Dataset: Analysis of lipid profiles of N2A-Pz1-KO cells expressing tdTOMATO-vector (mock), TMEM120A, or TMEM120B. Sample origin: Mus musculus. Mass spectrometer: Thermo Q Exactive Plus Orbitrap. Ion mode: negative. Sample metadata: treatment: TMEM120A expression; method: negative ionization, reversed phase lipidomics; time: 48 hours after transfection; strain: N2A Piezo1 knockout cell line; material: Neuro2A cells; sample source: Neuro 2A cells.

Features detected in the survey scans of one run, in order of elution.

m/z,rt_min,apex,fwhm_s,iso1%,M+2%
429.3008,11.92,5.5e4,15,-,-
417.2676,11.92,5.1e4,12,-,-
403.2520,11.93,3.0e5,12,25,-
638.4401,11.93,2.8e5,12,42,11
414.2920,11.93,2.0e5,12,14,-
591.4027,11.94,1.8e5,12,35,-
368.2851,11.94,1.3e5,9,-,-
232.9753,11.94,1.0e5,23,-,-
365.2227,11.94,7.2e4,10,-,-
447.2590,11.94,7.1e4,5,-,-
313.1913,11.94,5.4e4,20,-,-
615.5360,11.94,5.0e4,7,-,-
693.4722,11.94,4.9e4,18,62,-
217.0030,11.94,3.2e5,9,-,-
471.2701,11.94,2.4e5,12,-,-
902.5406,11.94,8.9e4,13,-,-
291.0072,11.95,1.1e5,26,-,-
553.2729,11.95,8.2e4,13,-,-
836.2692,11.95,4.9e4,21,-,-
343.2407,11.96,9.0e4,10,-,-
234.9758,11.97,1.1e5,24,-,-
866.5087,11.97,5.9e4,8,-,-
903.5437,11.97,5.2e4,11,-,-
714.8979,11.97,4.8e4,10,-,-
479.3141,11.98,5.2e4,6,-,-
497.3996,11.98,4.8e4,10,-,-
459.2703,11.98,4.8e4,11,-,-
708.4830,11.99,1.3e5,12,-,-
865.5054,12.00,8.2e4,13,-,-
478.3181,12.00,5.9e4,4,-,-
401.2887,12.00,1.5e5,11,23,-
292.0248,12.00,6.0e4,26,-,-
475.3638,12.01,1.4e5,12,-,-
721.4940,12.01,6.3e4,11,-,-
536.3716,12.02,1.6e5,11,-,-
1154.7170,12.02,9.7e4,7,-,-
450.3242,12.02,7.6e4,10,-,-
377.2671,12.03,2.3e5,12,25,-
403.3427,12.03,2.0e5,9,25,-
709.4865,12.03,5.5e4,15,-,-
664.4554,12.04,4.0e5,13,46,-
521.3608,12.04,1.3e5,16,-,-
746.4597,12.04,7.6e4,11,55,-
423.3053,12.04,5.0e4,11,-,-
297.2711,12.05,7.3e4,11,-,-
439.2830,12.05,5.3e4,11,-,-
236.9713,12.06,5.0e4,29,-,-
565.3746,12.06,4.8e4,9,-,-
808.5727,12.06,5.9e4,7,-,-
280.9786,12.06,5.0e4,18,-,-
217.0029,12.07,2.9e5,19,-,-
299.0058,12.07,6.1e4,23,-,-
481.0212,12.07,4.8e4,13,-,-
224.0234,12.08,6.7e4,21,-,-
822.5523,12.09,6.9e4,6,49,-
227.0540,12.10,3.7e5,20,9,-
387.0260,12.10,3.2e5,22,-,-
720.4912,12.10,1.9e5,13,-,-
834.5877,12.10,1.7e5,7,46,-
306.0264,12.10,7.4e4,23,-,-
781.4892,12.10,5.8e4,6,-,-
607.4210,12.10,5.8e4,8,-,-
731.5352,12.10,5.7e4,8,53,-
796.5730,12.10,5.5e4,9,-,-
265.0482,12.11,8.3e4,13,-,-
910.5402,12.11,6.4e4,7,-,-
801.4918,12.11,6.0e4,10,-,-
285.0354,12.12,2.7e5,23,-,-
367.0384,12.12,1.6e5,19,14,-
206.0070,12.12,1.1e5,20,-,-
373.0103,12.12,7.6e4,21,-,-
469.0290,12.13,1.1e5,21,-,-
449.0415,12.13,7.9e4,20,-,-
883.5217,12.13,7.6e4,4,-,-
644.4352,12.13,4.8e4,4,-,-
346.2846,12.13,2.3e5,2,-,-
600.4281,12.13,5.6e4,4,-,-
512.9851,12.13,4.7e4,21,-,-
780.5422,12.14,2.6e5,8,-,-
855.5062,12.14,1.6e5,6,47,-
838.5850,12.14,5.6e4,5,-,-
411.3842,12.15,1.4e5,6,-,-
734.4983,12.15,1.1e5,5,-,-
591.2886,12.15,7.0e4,3,-,-
935.3019,12.15,5.5e4,7,-,-
509.2856,12.16,1.9e5,2,-,-
239.0597,12.16,5.3e4,3,-,-
368.2416,12.17,3.9e5,20,-,-
430.3393,12.17,2.5e5,4,-,-
634.4405,12.17,1.9e5,8,-,-
1059.7798,12.17,1.4e5,3,-,-
445.0633,12.17,1.2e5,17,-,-
561.4863,12.17,1.2e5,3,-,-
470.7560,12.17,9.0e4,3,-,-
423.2257,12.18,2.0e5,3,-,-
312.2987,12.18,1.7e5,7,-,-
530.2768,12.19,2.4e5,11,-,-
591.5351,12.19,1.9e5,2,-,-
361.2765,12.19,3.9e5,5,-,-
977.7790,12.19,2.9e5,12,-,-
465.3068,12.19,2.1e5,4,-,-
477.0274,12.19,2.0e5,12,-,-
794.5074,12.19,1.4e5,4,-,-
387.3285,12.20,3.6e5,13,-,-
394.2710,12.20,2.4e5,12,-,-
283.3951,12.20,2.1e5,9,-,-
673.5291,12.21,3.3e5,11,-,-
216.0382,12.21,3.3e5,9,-,-
387.2957,12.21,3.1e5,6,-,-
611.2770,12.21,1.5e5,6,-,-
322.2411,12.22,3.5e5,7,-,-
402.3077,12.22,2.1e5,7,-,-
835.5283,12.23,2.6e5,4,-,-
381.2485,12.23,2.6e5,14,-,-
1056.5416,12.24,4.0e5,11,-,-
896.7786,12.24,3.6e5,11,-,-
693.4732,12.24,3.2e5,8,-,-
909.5385,12.24,3.0e5,4,-,-
793.5054,12.24,2.6e5,8,-,-
349.2727,12.24,2.5e5,4,-,-
283.5673,12.24,2.5e5,7,-,-
443.0663,12.24,2.4e5,20,-,-
430.8707,12.24,2.3e5,15,-,-
808.2452,12.24,2.2e5,6,-,-
260.0454,12.24,2.2e5,10,-,-
428.2863,12.24,1.8e5,6,-,-
297.1528,12.25,3.9e5,9,-,-
324.2986,12.25,3.0e5,6,-,-
441.2533,12.25,2.3e5,7,-,-
512.2443,12.25,1.9e5,8,-,-
457.2995,12.26,2.9e5,6,-,-
312.1716,12.26,2.3e5,9,-,-
485.2883,12.26,1.9e5,5,-,-
461.0145,12.26,1.4e5,4,-,-
403.3042,12.26,3.5e5,18,-,-
321.2798,12.26,3.1e5,8,-,-
428.8734,12.26,2.9e5,12,-,-
882.5258,12.26,2.6e5,8,-,-
978.7832,12.26,2.0e5,7,-,-
484.2917,12.26,2.0e5,5,-,-
415.2876,12.27,3.3e5,6,-,-
234.0259,12.27,3.0e5,7,-,-
833.2924,12.27,3.0e5,33,-,-
348.2805,12.28,3.0e5,15,-,-
266.1512,12.28,2.4e5,13,-,-
282.9610,12.28,2.3e5,12,-,-
605.4914,12.28,2.1e5,3,-,-
463.0114,12.29,2.2e5,8,-,-
341.2226,12.30,3.8e5,17,-,-
445.3534,12.30,3.8e5,8,-,-
330.2728,12.30,3.3e5,11,-,-
387.2960,12.30,3.0e5,12,-,-
283.1324,12.30,2.2e5,10,-,-
421.2990,12.31,3.8e5,16,-,-
461.2876,12.31,3.7e5,10,-,-
932.2837,12.31,2.1e5,5,-,-
391.2939,12.31,1.7e5,7,-,-
801.4913,12.31,1.1e5,4,-,-
797.5368,12.32,2.8e5,3,-,-
471.3689,12.32,3.1e5,5,-,-
479.0243,12.32,1.9e5,9,-,-
477.0272,12.32,1.7e5,7,-,-
331.2641,12.32,1.5e5,7,-,-
402.3076,12.33,2.0e5,6,-,-
445.3340,12.34,1.8e5,5,-,-
343.2195,12.34,1.4e5,3,-,-
428.2863,12.35,1.6e5,3,-,-
347.2533,12.35,1.2e5,6,-,-
915.5238,12.36,3.4e5,13,-,-
345.2563,12.36,3.2e5,8,-,-
754.4665,12.36,2.4e5,5,-,-
449.2754,12.36,1.5e5,9,-,-
780.5424,12.36,1.5e5,6,-,-
235.0224,12.36,7.6e4,7,-,-
443.0662,12.37,2.1e5,8,-,-
450.2448,12.37,1.7e5,8,-,-
909.5393,12.37,1.3e5,11,-,-
463.2439,12.37,1.2e5,4,-,-
423.2258,12.38,2.4e5,8,-,-
369.3006,12.38,3.1e5,10,-,-
213.1860,12.38,1.7e5,5,-,-
430.3394,12.38,1.4e5,15,-,-
540.5071,12.38,1.3e5,5,-,-
437.2746,12.38,1.3e5,5,-,-
220.9906,12.38,1.1e5,11,-,-
422.2623,12.38,1.1e5,4,-,-
431.3363,12.39,3.3e5,69,-,-
509.2855,12.39,1.6e5,7,-,-
343.2657,12.39,1.6e5,5,-,-
482.2542,12.39,1.5e5,4,-,-
533.9998,12.39,1.3e5,12,-,-
303.2329,12.39,1.2e5,7,-,-
355.2851,12.39,1.1e5,2,-,-
934.5395,12.39,9.5e4,10,-,-
477.3796,12.39,6.9e4,4,-,-
881.5218,12.40,3.4e5,20,-,-
833.0419,12.40,1.3e5,4,-,-
269.2122,12.40,1.0e5,22,-,-
611.2766,12.40,8.7e4,10,-,-
427.0536,12.40,8.3e4,7,-,-
733.4859,12.41,3.8e5,12,-,-
370.3005,12.41,3.5e5,8,-,-
359.2954,12.41,2.6e5,12,-,-
939.5232,12.41,2.4e5,9,50,-
697.5376,12.41,2.2e5,9,45,-
373.2929,12.41,2.2e5,10,-,-
415.3109,12.41,1.2e5,11,-,-
394.2570,12.41,1.1e5,8,-,-
419.2388,12.41,9.2e4,13,-,-
793.5047,12.41,7.1e4,10,-,-
255.1599,12.41,6.0e4,5,-,-
720.9159,12.42,2.0e5,6,72,-
530.2764,12.42,1.5e5,3,-,-
619.5672,12.42,1.4e5,7,-,-
770.6194,12.42,1.2e5,4,-,-
431.3166,12.42,1.2e5,9,-,-
429.3199,12.42,1.1e5,4,-,-
830.5698,12.43,1.6e5,12,-,-
597.5630,12.43,1.5e5,6,-,-
827.5070,12.43,1.3e5,12,-,-
620.5704,12.43,1.1e5,4,-,-
441.2533,12.43,7.9e4,4,-,-
373.3128,12.44,3.1e5,11,-,-
473.2858,12.44,2.6e5,15,43,-
759.5205,12.44,1.8e5,16,-,-
769.6161,12.44,1.5e5,9,-,-
257.2396,12.44,1.3e5,11,-,-
824.5572,12.44,1.1e5,16,-,-
229.9694,12.44,9.6e4,2,-,-
853.5245,12.44,9.3e4,5,-,-
270.2520,12.44,8.1e4,17,-,-
498.9694,12.44,6.8e4,18,-,-
404.3077,12.44,6.7e4,2,-,-
781.4852,12.44,6.6e4,11,-,-
372.3006,12.45,3.0e5,13,-,-
367.0384,12.45,9.2e4,20,-,-
775.5621,12.45,8.8e4,5,-,-
496.9723,12.45,7.9e4,3,-,-
377.2363,12.45,7.1e4,6,-,-
555.2889,12.45,7.0e4,6,-,-
445.0632,12.45,1.0e5,13,-,-
453.2983,12.45,9.0e4,4,-,-
728.6053,12.45,5.8e4,7,-,-
806.4994,12.46,3.9e5,11,-,-
419.2831,12.46,1.2e5,9,-,-
910.5674,12.46,1.2e5,8,45,-
299.0058,12.46,5.1e4,13,-,-
701.4385,12.47,1.4e5,12,-,-
383.3165,12.47,1.4e5,8,-,-
521.3537,12.47,1.3e5,8,-,-
360.2989,12.47,1.1e5,5,-,-
482.2540,12.47,1.0e5,9,-,-
441.0691,12.47,1.0e5,9,-,-
475.0300,12.47,7.5e4,17,-,-
386.2765,12.47,6.6e4,16,-,-
721.5039,12.48,3.0e5,11,52,-
465.0086,12.48,1.4e5,20,-,-
827.5572,12.48,9.9e4,9,-,-
933.2865,12.48,9.2e4,18,-,-
470.2542,12.48,8.2e4,3,-,-
523.3253,12.48,5.6e4,9,-,-
306.0263,12.48,5.4e4,17,-,-
255.1965,12.48,5.2e4,3,-,-
213.1496,12.48,4.8e4,5,-,-
782.4998,12.49,3.0e5,13,47,-
1179.7380,12.49,2.9e5,10,-,-
495.3031,12.49,2.2e5,9,38,28
933.5360,12.49,1.4e5,15,-,-
201.0255,12.49,1.4e5,24,-,-
780.4817,12.49,1.2e5,13,-,-
581.3633,12.49,1.2e5,10,-,-
351.2205,12.49,1.1e5,9,-,-
372.3165,12.49,1.0e5,8,-,-
413.3115,12.49,8.2e4,9,-,-
845.5377,12.49,7.6e4,7,-,-
788.9768,12.49,7.2e4,17,-,-
935.2574,12.49,6.8e4,16,-,-
935.5516,12.49,6.6e4,22,-,-
204.9424,12.49,6.4e4,17,-,-
1189.7889,12.49,5.2e4,4,80,-
337.2358,12.50,4.0e5,24,23,-
317.2502,12.50,2.5e5,52,-,-
760.3473,12.50,1.3e5,8,-,-
507.4777,12.50,1.1e5,12,43,-
420.2941,12.50,7.0e4,10,-,-
702.4420,12.50,6.9e4,7,-,-
836.2694,12.50,5.0e4,4,-,-
232.0852,12.50,4.8e4,5,-,-
522.3220,12.51,1.9e5,8,-,-
815.5547,12.51,1.5e5,7,50,-
793.5254,12.51,1.1e5,10,-,-
257.2393,12.51,9.4e4,4,-,-
537.4882,12.51,8.5e4,9,-,-
505.3318,12.51,7.9e4,7,-,-
760.5521,12.51,6.5e4,9,75,-
775.5257,12.51,5.8e4,6,-,-
467.0056,12.51,5.1e4,16,-,-
1180.7415,12.51,2.3e5,8,38,-
769.5046,12.51,1.2e5,10,51,-
234.9757,12.51,1.1e5,31,-,-
679.4931,12.51,1.0e5,11,-,-
381.3371,12.51,9.6e4,18,-,-
755.5502,12.51,7.2e4,11,-,-
267.2330,12.51,6.4e4,5,-,-
582.3668,12.51,6.0e4,5,-,-
837.2810,12.51,5.8e4,17,-,-
760.5054,12.52,6.5e4,12,-,-
868.5447,12.52,5.8e4,16,-,-
362.2604,12.52,5.1e4,5,-,-
457.3511,12.52,4.8e4,7,-,-
753.5439,12.53,4.1e5,12,-,-
848.5692,12.53,8.6e4,8,68,-
758.6176,12.53,8.4e4,11,-,-
500.3409,12.53,5.8e4,4,-,-
709.5064,12.53,5.8e4,4,-,-
854.4988,12.53,5.0e4,12,-,-
305.0229,12.54,3.9e5,23,-,-
823.5550,12.54,3.3e5,19,-,-
497.3398,12.54,2.4e5,9,31,-
224.0233,12.54,7.2e4,11,-,-
734.4250,12.54,6.3e4,5,-,-
720.4921,12.54,5.7e4,3,-,-
549.3917,12.54,5.7e4,20,-,-
1047.5422,12.55,1.4e5,11,54,-
904.5553,12.55,1.2e5,8,-,-
785.5354,12.55,9.3e4,5,-,-
911.5281,12.55,5.5e4,12,-,-
417.2983,12.56,2.1e5,11,26,-
611.4084,12.56,1.7e5,11,54,-
340.3299,12.56,1.4e5,13,-,-
638.4272,12.56,1.1e5,9,-,-
211.1339,12.56,6.0e4,19,-,-
397.3129,12.57,1.2e5,10,-,-
900.5223,12.57,1.1e5,8,-,-
499.3369,12.57,9.0e4,6,-,-
804.4818,12.57,5.2e4,9,-,-
261.0243,12.57,5.1e4,20,-,-
481.0213,12.57,5.0e4,19,-,-
832.5147,12.58,3.3e5,13,-,-
655.4212,12.58,2.3e5,10,-,-
664.4189,12.58,1.2e5,8,43,-
299.2864,12.58,7.3e4,8,-,-
733.9238,12.58,7.1e4,9,-,-
267.1437,12.58,6.5e4,12,-,-
750.5296,12.58,6.3e4,11,-,-
233.0450,12.58,4.7e4,7,-,-
739.5405,12.58,2.7e5,10,-,-
829.5229,12.58,2.2e5,14,-,-
754.5474,12.58,2.0e5,10,-,-
960.7674,12.58,1.4e5,9,46,-
942.5448,12.58,1.1e5,17,-,-
257.2396,12.58,9.4e4,7,-,-
811.5266,12.58,8.3e4,9,-,-
905.5588,12.58,6.9e4,15,-,-
236.9712,12.58,5.4e4,13,-,-
778.5259,12.58,5.4e4,17,-,-
713.4732,12.58,5.4e4,10,-,-
291.0072,12.58,5.3e4,20,-,-
887.5479,12.58,5.1e4,8,-,-
709.4503,12.58,4.9e4,4,-,-
286.2737,12.58,4.9e4,7,-,-
821.5357,12.59,2.4e5,20,-,-
911.5533,12.59,2.1e5,17,50,-
798.5325,12.59,1.3e5,11,52,-
733.5032,12.59,9.7e4,9,-,-
697.4699,12.59,8.1e4,7,-,-
830.4965,12.59,7.3e4,14,-,-
471.7638,12.59,4.8e4,5,-,-
387.0259,12.60,1.4e5,18,-,-
722.4970,12.60,9.4e4,7,62,-
859.7064,12.60,6.6e4,8,-,-
613.4054,12.60,6.2e4,12,-,-
1042.7691,12.60,5.2e4,9,-,-
285.0354,12.61,1.7e5,26,-,-
379.2827,12.61,1.3e5,10,-,-
440.3234,12.61,1.0e5,9,-,-
867.5415,12.61,9.9e4,9,-,-
721.4875,12.61,5.4e4,8,-,-
453.4059,12.62,1.9e5,10,33,-
204.0358,12.62,1.3e5,32,-,-
656.4245,12.62,1.1e5,10,-,-
820.5429,12.62,7.8e4,13,-,-
913.5590,12.62,5.0e4,6,-,-
441.3198,12.63,1.9e5,10,26,-
795.5197,12.63,1.5e5,10,-,-
748.4776,12.63,1.4e5,11,54,-
796.5726,12.63,1.1e5,8,-,-
708.4468,12.63,8.9e4,7,-,-
727.4538,12.63,7.1e4,13,-,-
255.1965,12.63,6.4e4,16,-,-
431.2831,12.63,6.1e4,8,-,-
239.0596,12.63,5.4e4,17,-,-
226.0576,12.64,2.1e5,30,-,-
718.5035,12.64,9.3e4,12,-,-
364.3218,12.64,5.4e4,10,-,-
691.4931,12.64,5.3e4,7,-,-
714.4663,12.64,4.8e4,4,-,-
847.5368,12.64,2.8e5,14,54,-
712.4699,12.64,1.3e5,9,-,-
784.6327,12.64,8.0e4,12,-,-
